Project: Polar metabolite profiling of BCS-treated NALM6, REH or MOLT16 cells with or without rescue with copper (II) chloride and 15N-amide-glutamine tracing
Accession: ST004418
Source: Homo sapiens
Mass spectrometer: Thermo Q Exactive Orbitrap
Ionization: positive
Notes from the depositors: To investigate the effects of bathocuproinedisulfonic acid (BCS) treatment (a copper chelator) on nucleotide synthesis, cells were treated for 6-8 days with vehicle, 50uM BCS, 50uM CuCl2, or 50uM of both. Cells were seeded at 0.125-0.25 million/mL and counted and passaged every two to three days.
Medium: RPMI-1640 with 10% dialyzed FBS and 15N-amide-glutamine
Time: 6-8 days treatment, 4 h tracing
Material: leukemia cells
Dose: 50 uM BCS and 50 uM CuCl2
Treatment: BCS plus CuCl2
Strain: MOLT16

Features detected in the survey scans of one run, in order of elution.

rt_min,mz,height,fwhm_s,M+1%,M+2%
5.70,183.088,2.5e5,12,-,-
5.70,142.061,2.5e5,25,-,-
5.70,144.077,2.5e5,10,-,-
5.70,295.048,2.4e5,10,-,-
5.70,194.092,2.4e5,9,-,-
5.70,195.088,2.4e5,9,-,-
5.70,179.082,2.3e5,22,-,-
5.70,123.067,2.3e5,14,-,-
5.70,380.983,2.2e5,30,-,-
5.70,168.077,2.1e5,30,-,-
5.70,424.026,2.0e5,33,-,-
5.70,286.055,2.0e5,20,-,-
5.70,124.051,1.9e5,23,-,-
5.70,146.093,1.9e5,7,-,-
5.70,108.044,1.9e5,62,-,-
5.70,209.056,1.9e5,45,-,-
5.70,194.104,1.8e5,19,-,-
5.70,581.009,1.8e5,9,-,-
5.70,395.993,1.6e5,54,-,-
5.70,161.082,1.6e5,30,-,-
5.70,362.972,1.6e5,28,-,-
5.70,150.067,1.6e5,9,-,-
5.70,163.072,1.5e5,25,-,-
5.70,177.114,1.5e5,13,-,-
5.70,171.088,1.4e5,16,-,-
5.70,165.996,1.4e5,29,-,-
5.70,253.027,1.4e5,14,-,-
5.70,188.093,1.3e5,30,-,-
5.70,122.006,1.3e5,22,-,-
5.70,292.113,1.3e5,54,-,-
5.70,398.010,1.3e5,38,-,-
5.70,152.034,1.3e5,48,-,-
5.70,178.050,1.3e5,17,-,-
5.70,180.077,1.2e5,23,-,-
5.70,352.320,1.2e5,74,-,-
5.70,377.983,1.2e5,41,-,-
5.70,312.064,1.2e5,25,-,-
5.70,199.984,1.1e5,22,-,-
5.70,426.005,1.1e5,10,-,-
5.70,345.085,1.1e5,10,-,-
5.70,129.056,1.0e5,13,-,-
5.70,382.015,9.4e4,28,-,-
5.72,215.066,7.9e5,82,13,-
5.72,158.118,3.1e5,41,-,-
5.72,398.975,3.1e5,19,-,-
5.72,535.092,2.4e5,42,-,-
5.72,697.016,2.4e5,25,-,-
5.72,288.090,2.2e5,14,-,-
5.72,350.001,1.4e5,57,-,-
5.72,493.120,1.1e5,13,-,-
5.72,381.991,1.1e5,28,-,-
5.72,240.050,1.0e5,7,-,-
5.72,288.071,1.0e5,12,-,-
5.74,528.075,6.5e5,48,29,-
5.74,304.065,3.2e5,42,-,-
5.74,332.097,1.6e5,17,-,-
5.74,158.093,1.3e5,17,-,-
5.74,454.054,1.2e5,10,-,-
5.74,403.004,1.1e5,16,-,-
5.74,164.056,1.0e5,17,-,-
5.74,413.081,9.9e4,13,-,-
5.77,431.092,7.7e5,13,16,-
5.77,361.123,2.4e5,55,-,-
5.77,140.017,1.6e5,36,-,-
5.77,403.097,1.1e5,12,-,-
5.77,172.142,9.5e4,118,-,-
5.77,444.124,8.7e4,9,-,-
5.77,272.076,8.7e4,7,-,-
5.79,204.087,7.1e5,112,-,-
5.79,86.060,2.6e5,58,-,-
5.79,200.056,1.4e5,36,-,-
5.79,174.057,8.5e4,20,-,-
5.79,217.097,8.4e4,14,-,-
5.82,285.107,3.9e5,35,-,-
5.82,481.048,2.3e5,19,-,-
5.82,346.977,2.0e5,72,-,-
5.82,90.547,1.3e5,17,-,-
5.82,243.049,9.2e4,20,-,-
5.82,526.023,9.0e4,12,-,-
5.82,326.090,8.8e4,12,-,-
5.82,341.097,8.6e4,36,-,-
5.84,103.087,4.2e5,20,-,-
5.84,153.114,2.8e5,25,-,-
5.84,173.056,2.8e5,35,-,-
5.84,132.107,2.4e5,15,-,-
5.84,560.044,2.1e5,20,-,-
5.84,366.984,2.0e5,33,-,-
5.84,112.051,1.5e5,33,-,-
5.84,139.113,1.3e5,12,-,-
5.84,169.015,1.3e5,64,-,-
5.84,219.057,1.2e5,87,-,-
5.84,720.586,1.2e5,61,-,-
5.84,320.998,1.1e5,49,-,-
5.84,261.060,9.2e4,12,-,-
5.84,172.072,8.4e4,10,-,-
5.87,245.065,9.2e5,38,-,-
5.87,413.994,4.8e5,22,-,-
5.87,132.098,2.9e5,7,-,-
5.87,352.017,2.1e5,46,-,-
5.87,153.042,1.6e5,39,-,-
5.87,168.090,1.5e5,19,-,-
5.87,214.180,1.1e5,16,-,-
5.87,312.114,8.4e4,85,-,-
5.89,734.566,1.8e5,42,-,-
5.89,300.063,1.4e5,44,-,-
5.89,289.071,1.4e5,29,-,-
5.89,173.129,1.3e5,46,-,-
5.89,192.125,1.1e5,29,-,-
5.89,679.005,9.8e4,54,-,-
5.91,138.116,6.6e5,23,-,-
5.91,302.988,1.1e5,45,-,-
5.91,768.583,1.0e5,44,-,-
5.91,141.124,9.0e4,9,-,-
5.94,162.076,6.1e5,23,-,-
5.94,126.103,5.5e5,39,-,-
5.94,128.118,4.0e5,15,-,-
5.94,87.092,3.5e5,45,-,-
5.94,269.076,3.5e5,23,-,-
5.94,133.099,1.9e5,16,-,-
5.94,91.107,1.3e5,17,-,-
5.94,459.070,1.1e5,57,-,-
5.94,170.118,9.7e4,75,-,-
5.96,99.079,2.6e5,23,-,-
5.96,296.096,1.8e5,54,-,-
5.96,789.615,1.5e5,63,-,-
5.96,762.587,1.1e5,57,-,-
5.96,147.092,1.0e5,77,-,-
5.96,139.125,1.0e5,7,-,-
5.96,157.050,1.0e5,44,-,-
5.96,406.015,9.1e4,17,-,-
5.96,733.554,8.9e4,31,-,-
5.96,170.007,8.4e4,10,-,-
5.96,787.598,7.9e4,28,-,-
5.99,335.014,3.3e5,65,-,-
5.99,130.061,2.5e5,60,-,-
5.99,339.025,2.3e5,63,-,-
5.99,154.061,1.4e5,45,-,-
5.99,284.294,8.5e4,41,-,-
6.01,225.087,3.8e5,25,-,-
6.01,246.068,1.1e5,33,-,-
6.01,227.103,8.6e4,19,-,-
6.03,369.000,8.3e4,19,-,-
6.06,125.084,2.5e5,39,-,-
6.06,270.090,2.5e5,36,-,-
6.06,124.082,2.0e5,10,-,-
6.06,124.092,1.5e5,13,-,-
6.06,100.063,1.2e5,28,-,-
6.06,242.175,9.1e4,25,-,-
6.08,450.932,2.0e5,31,-,-
6.11,283.037,5.9e5,67,-,-
6.11,548.011,1.4e5,26,-,-
6.11,299.122,1.2e5,25,-,-
6.11,254.095,1.2e5,51,-,-
6.11,245.113,1.1e5,33,-,-
6.11,747.607,9.1e4,42,-,-
6.13,131.082,6.8e5,70,-,-
6.13,338.034,3.8e5,86,-,-
6.13,164.092,1.7e5,32,-,-
6.13,275.123,1.6e5,57,-,-
6.13,115.087,1.4e5,9,-,-
6.13,75.055,1.3e5,15,-,-
6.13,134.071,1.3e5,12,-,-
6.13,309.226,1.2e5,149,-,-
6.13,148.087,1.2e5,16,-,-
6.13,125.023,1.2e5,29,-,-
6.13,167.154,1.1e5,22,-,-
6.13,84.056,9.9e4,20,-,-
6.13,202.083,8.4e4,15,-,-
6.13,664.455,8.3e4,7,-,-
6.13,151.087,8.1e4,12,-,-
6.16,277.102,1.7e5,28,-,-
6.16,502.244,1.0e5,64,-,-
6.16,194.085,8.3e4,54,-,-
6.20,143.034,1.1e5,33,-,-
6.20,317.133,9.9e4,12,-,-
6.23,146.060,2.1e5,22,-,-
6.23,132.081,9.5e4,16,-,-
6.23,421.959,8.3e4,41,-,-
6.25,113.023,7.8e5,26,-,-
6.25,137.045,3.2e5,22,-,-
6.25,90.547,1.3e5,28,-,-
6.25,229.199,1.0e5,118,-,-
6.28,104.053,6.7e5,23,-,-
6.28,217.082,6.3e5,39,-,-
6.28,210.061,1.5e5,35,-,-
6.28,144.081,1.5e5,23,-,-
6.28,691.991,1.4e5,35,-,-
6.28,155.075,1.3e5,19,-,-
6.28,123.079,1.3e5,20,-,-
6.28,159.092,1.2e5,23,-,-
6.28,151.058,1.0e5,13,-,-
6.30,109.063,9.2e5,20,-,-
6.30,155.069,8.4e5,22,-,-
6.30,283.091,3.0e5,19,-,-
6.30,157.072,1.8e5,20,-,-
6.30,294.081,1.7e5,25,-,-
6.30,410.072,1.4e5,19,-,-
6.30,320.068,1.1e5,47,-,-
6.30,681.478,8.5e4,38,-,-
6.30,360.072,8.4e4,17,-,-
6.33,516.038,8.2e5,39,-,-
6.33,556.031,3.8e5,23,25,-
6.33,140.045,3.3e5,22,-,-
6.33,107.066,1.3e5,22,-,-
6.33,102.058,1.2e5,12,-,-
6.33,158.077,1.1e5,17,-,-
6.35,320.077,2.6e5,22,-,-
6.35,331.112,1.8e5,66,-,-
6.35,199.072,1.1e5,50,-,-
6.35,167.034,1.1e5,82,-,-
6.35,576.003,8.1e4,31,-,-
6.35,205.082,8.1e4,15,-,-
6.37,138.076,3.9e5,39,-,-
6.37,130.159,2.5e5,25,-,-
6.37,131.034,1.5e5,36,-,-
6.37,164.067,9.8e4,72,-,-
6.40,72.044,3.4e5,45,-,-
6.40,134.118,1.1e5,35,-,-
6.40,120.061,9.6e4,39,-,-
6.40,338.341,9.1e4,41,-,-
6.42,119.082,4.3e5,44,-,-
6.42,124.082,1.4e5,32,-,-
6.42,338.088,1.0e5,28,-,-
6.42,365.090,9.3e4,72,-,-
6.42,82.053,9.2e4,19,-,-
6.45,319.065,7.8e5,44,-,-
6.45,85.076,7.7e5,10,-,-
6.45,120.070,1.1e5,20,-,-
6.45,128.107,1.0e5,99,-,-
6.45,245.193,9.5e4,62,-,-
6.47,517.041,1.9e5,38,-,-
6.47,818.928,1.1e5,84,-,-
6.47,123.041,9.9e4,63,-,-
6.47,273.107,8.4e4,43,-,-
6.50,262.091,5.1e5,64,15,-
6.50,317.096,3.3e5,37,-,-
6.50,246.108,1.0e5,25,-,-
6.52,137.082,8.0e5,6,-,-
6.52,143.082,6.0e5,42,-,-
6.52,179.093,5.3e5,6,-,-
6.52,151.098,5.2e5,6,-,-
6.52,136.087,5.1e5,6,-,-
6.52,126.066,5.1e5,6,-,-
6.52,154.098,4.8e5,6,-,-
6.52,138.066,4.6e5,6,-,-
6.52,123.055,4.4e5,20,-,-
6.52,255.043,4.4e5,6,-,-
6.52,152.082,4.3e5,6,-,-
6.52,155.093,4.3e5,6,-,-
6.52,122.072,4.2e5,6,-,-
6.52,156.077,4.2e5,10,-,-
6.52,167.093,4.0e5,7,-,-
6.52,128.082,3.6e5,6,-,-
6.52,117.066,3.2e5,12,-,-
6.52,110.071,3.1e5,6,-,-
6.52,153.077,3.1e5,7,-,-
6.52,97.076,3.1e5,6,-,-
6.52,165.077,2.9e5,9,-,-
6.52,142.098,2.8e5,10,-,-
6.52,168.077,2.7e5,7,-,-
6.52,114.066,2.3e5,10,-,-
6.52,115.087,1.7e5,9,-,-
6.52,139.087,1.7e5,9,-,-
6.52,128.071,1.4e5,41,-,-
6.52,148.087,1.4e5,9,-,-
6.52,167.155,1.3e5,16,-,-
6.52,230.102,1.1e5,16,-,-
6.52,100.039,9.4e4,13,-,-
6.57,337.103,8.0e4,36,-,-
6.59,258.060,1.1e5,50,-,-
6.59,150.128,9.1e4,21,-,-
6.62,212.056,4.5e5,25,-,-
6.62,830.905,1.8e5,39,-,-
6.62,561.073,1.3e5,40,-,-
6.62,276.195,1.2e5,82,-,-
6.62,215.074,1.1e5,31,-,-
6.62,304.050,9.3e4,63,-,-
6.64,197.056,3.5e5,48,-,-
6.64,90.547,1.9e5,29,-,-
6.67,418.948,9.3e4,35,-,-
6.69,146.045,5.9e5,19,-,-
6.69,232.094,2.9e5,45,-,-
6.69,341.046,1.7e5,32,-,-
6.69,349.123,1.1e5,41,-,-
6.71,152.057,5.3e5,18,-,-
6.71,380.090,1.9e5,24,-,-
6.74,852.883,1.6e5,30,48,35
6.74,496.939,1.4e5,37,-,-
6.74,450.933,1.1e5,25,-,-
6.76,836.908,6.9e5,32,34,-
6.76,460.042,2.5e5,22,22,-
6.76,493.120,2.2e5,37,-,-
6.76,218.066,1.9e5,22,-,-
6.76,128.144,1.4e5,44,-,-
6.76,180.051,1.1e5,16,-,-
6.76,201.051,9.9e4,19,-,-
6.79,437.079,1.2e5,18,-,-
6.81,129.102,1.8e5,101,-,-
6.81,630.046,1.5e5,31,-,-
6.81,188.056,9.7e4,22,-,-
6.84,345.085,1.1e5,64,-,-
6.84,134.081,1.0e5,24,-,-
6.84,118.123,8.0e4,12,-,-
6.86,203.139,1.6e5,22,-,-
6.89,300.068,2.2e5,19,-,-
6.89,178.123,2.0e5,29,-,-
6.89,202.119,1.9e5,41,-,-
6.89,232.042,1.5e5,31,-,-
6.96,100.112,9.0e5,113,-,-
6.96,85.076,4.5e5,6,-,-
6.96,102.128,1.5e5,27,-,-
6.96,194.118,9.1e4,82,-,-
6.99,252.047,1.3e5,30,-,-
7.01,90.091,2.9e5,12,-,-
7.01,441.946,8.7e4,24,-,-
7.03,804.940,2.4e5,19,44,-
7.03,397.144,1.6e5,18,-,-
7.03,120.061,1.1e5,12,-,-
7.06,72.081,5.3e5,27,-,-
7.06,132.095,2.8e5,18,-,-
7.06,177.088,2.2e5,43,-,-
7.06,120.070,1.4e5,28,-,-
7.06,456.916,9.7e4,24,-,-
7.06,120.069,9.1e4,15,-,-
7.08,77.091,7.6e5,25,-,-
7.08,103.039,2.5e5,51,-,-
7.08,721.503,1.7e5,139,-,-
7.08,413.140,1.1e5,13,-,-
7.11,440.942,3.9e5,30,-,-
7.11,247.109,1.1e5,10,-,-
7.11,223.043,9.1e4,12,-,-
7.11,146.062,7.9e4,12,-,-
7.13,436.141,3.6e5,13,-,-
7.13,408.970,3.2e5,16,-,-
7.13,173.202,2.6e5,154,-,-
7.13,206.078,2.4e5,31,-,-
7.13,224.039,2.4e5,18,-,-
7.13,183.062,1.8e5,19,-,-
7.13,146.165,1.7e5,35,-,-
7.16,197.001,4.4e5,25,-,-
7.16,166.052,1.5e5,22,-,-
7.16,224.103,1.3e5,27,-,-
7.16,220.095,9.3e4,12,-,-
7.18,161.092,6.4e5,6,-,-
7.18,137.082,6.3e5,7,-,-
7.18,113.071,5.6e5,6,-,-
7.18,136.087,5.3e5,7,-,-
7.18,139.119,4.7e5,7,-,-
7.18,129.066,4.6e5,6,-,-
7.18,156.077,4.5e5,6,-,-
7.18,170.093,4.4e5,9,-,-
7.18,151.098,4.3e5,9,-,-
7.18,126.066,4.1e5,9,-,-
7.18,181.029,3.8e5,25,-,-
7.18,152.082,3.1e5,12,-,-
7.18,184.108,3.0e5,49,-,-
7.18,119.090,2.6e5,29,-,-
7.18,116.065,2.5e5,7,-,-
7.18,116.078,2.2e5,18,-,-
7.18,158.093,2.1e5,29,-,-
7.18,124.024,2.1e5,31,-,-
7.18,95.060,2.1e5,23,-,-
7.18,461.358,2.0e5,128,-,-
7.18,198.088,1.8e5,12,-,-
7.18,139.087,1.6e5,9,-,-
7.18,200.103,1.5e5,4,-,-
7.18,302.242,1.5e5,38,-,-
7.18,427.097,1.5e5,15,-,-
7.18,140.002,1.4e5,25,-,-
7.18,164.092,1.2e5,9,-,-
7.18,457.303,1.2e5,81,-,-
7.18,161.165,9.6e4,27,-,-
7.18,722.507,8.1e4,38,-,-
7.18,176.140,8.0e4,18,-,-
7.21,116.066,4.1e5,12,-,-
7.21,295.052,3.6e5,13,-,-
7.21,444.379,1.8e5,158,-,-
7.21,123.097,1.3e5,22,-,-
7.23,214.032,6.7e5,12,-,-
7.23,409.084,6.3e5,12,16,-
7.23,361.123,3.7e5,13,-,-
7.23,243.110,3.1e5,9,-,-
7.23,653.102,2.5e5,10,-,-
7.23,286.102,2.4e5,13,-,-
7.23,298.052,2.0e5,9,-,-
7.23,327.080,1.7e5,18,-,-
7.23,317.085,1.5e5,13,-,-
7.23,345.091,1.5e5,10,-,-
7.23,228.098,1.4e5,9,-,-
7.23,277.054,1.3e5,13,-,-
7.23,340.112,1.2e5,19,-,-
7.23,166.061,1.1e5,7,-,-
7.23,806.937,1.1e5,10,-,-
7.23,289.115,1.1e5,7,-,-
7.23,267.097,9.6e4,7,-,-
7.26,297.068,9.0e5,12,13,-
7.26,124.063,7.8e5,12,-,-
7.26,227.066,6.9e5,12,-,-
7.26,271.092,6.7e5,12,-,-
7.26,201.051,5.7e5,10,-,-
